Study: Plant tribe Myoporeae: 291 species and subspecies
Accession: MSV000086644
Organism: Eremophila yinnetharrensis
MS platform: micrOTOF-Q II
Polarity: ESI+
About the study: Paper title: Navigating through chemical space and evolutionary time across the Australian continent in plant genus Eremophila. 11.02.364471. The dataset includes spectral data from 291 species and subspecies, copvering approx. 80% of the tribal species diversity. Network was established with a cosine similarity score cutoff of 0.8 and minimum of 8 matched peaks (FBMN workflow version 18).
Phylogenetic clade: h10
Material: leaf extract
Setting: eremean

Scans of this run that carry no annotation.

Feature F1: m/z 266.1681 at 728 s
(83.049, 100)
(111.043, 20)
(147.081, 15)
(119.085, 14)
(149.094, 13)
(93.069, 11)
(151.074, 9)
(165.088, 8)
(109.066, 8)
(84.052, 8)
(81.069, 7)
(105.065, 6)
(95.049, 5)
(121.100, 5)

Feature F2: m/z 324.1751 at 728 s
(191.070, 100)
(163.077, 59)
(83.050, 44)
(147.080, 44)
(209.082, 44)
(119.086, 34)
(149.095, 25)
(145.068, 21)
(210.087, 16)
(93.069, 15)
(151.076, 14)
(165.090, 13)
(192.071, 12)
(121.067, 11)

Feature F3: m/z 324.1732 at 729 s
(191.073, 100)
(163.074, 73)
(209.082, 57)
(83.050, 48)
(119.086, 40)
(147.083, 38)
(135.077, 26)
(192.074, 22)
(149.094, 18)
(145.066, 17)
(165.092, 14)
(117.068, 13)
(210.080, 13)
(173.063, 11)

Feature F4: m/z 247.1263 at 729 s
(83.049, 100)
(119.084, 24)
(111.043, 18)
(91.054, 16)
(105.070, 11)
(145.066, 10)
(151.075, 10)
(147.078, 9)
(149.097, 9)
(183.117, 9)
(121.100, 8)
(67.052, 8)
(131.089, 7)
(95.049, 6)

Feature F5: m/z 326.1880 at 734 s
(151.112, 100)
(85.064, 40)
(249.150, 29)
(147.079, 20)
(83.052, 19)
(251.162, 18)
(165.092, 18)
(152.114, 14)
(119.087, 14)
(91.055, 9)
(149.060, 6)
(81.069, 6)
(231.137, 6)
(109.103, 5)

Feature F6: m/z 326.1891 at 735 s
(151.112, 100)
(249.149, 31)
(85.064, 23)
(147.081, 19)
(119.085, 12)
(152.113, 10)
(165.086, 8)
(191.071, 7)
(83.049, 6)
(84.050, 5)
(81.070, 5)
(148.174, 5)
(166.111, 5)
(203.157, 5)

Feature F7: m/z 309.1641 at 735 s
(151.112, 100)
(119.084, 19)
(85.062, 17)
(83.048, 17)
(147.081, 13)
(249.146, 12)
(149.099, 10)
(151.075, 10)
(203.149, 9)
(109.068, 7)
(152.113, 7)
(153.110, 7)
(122.076, 6)
(166.094, 6)

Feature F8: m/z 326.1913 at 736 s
(151.112, 100)
(249.149, 34)
(147.081, 28)
(85.066, 24)
(165.089, 14)
(119.085, 13)
(152.116, 11)
(250.149, 10)
(83.052, 9)
(231.135, 9)
(149.094, 7)
(145.097, 6)
(149.057, 6)
(107.088, 5)

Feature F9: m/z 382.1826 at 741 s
(83.048, 100)
(245.116, 68)
(246.116, 27)
(145.062, 27)
(171.116, 11)
(189.056, 11)
(145.103, 9)
(163.074, 9)
(200.112, 9)
(263.127, 9)
(227.146, 9)
(161.066, 8)
(203.101, 8)
(159.072, 8)

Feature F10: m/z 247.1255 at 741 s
(83.049, 100)
(119.087, 23)
(145.062, 19)
(143.080, 14)
(183.115, 12)
(121.066, 11)
(159.109, 10)
(131.088, 10)
(105.074, 10)
(91.054, 10)
(93.069, 9)
(117.068, 9)
(147.088, 9)
(149.095, 9)

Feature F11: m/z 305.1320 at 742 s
(83.049, 100)
(147.081, 12)
(149.098, 10)
(149.057, 10)
(145.065, 9)
(183.115, 9)
(119.089, 8)
(159.119, 8)
(93.070, 7)
(201.162, 7)
(131.087, 7)
(201.128, 7)
(163.081, 6)
(143.083, 5)

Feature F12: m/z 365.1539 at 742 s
(83.049, 100)
(245.116, 49)
(145.067, 15)
(161.058, 13)
(199.115, 12)
(181.099, 9)
(171.117, 8)
(157.102, 8)
(246.124, 8)
(200.127, 7)
(142.081, 7)
(149.098, 7)
(227.108, 7)
(117.071, 7)
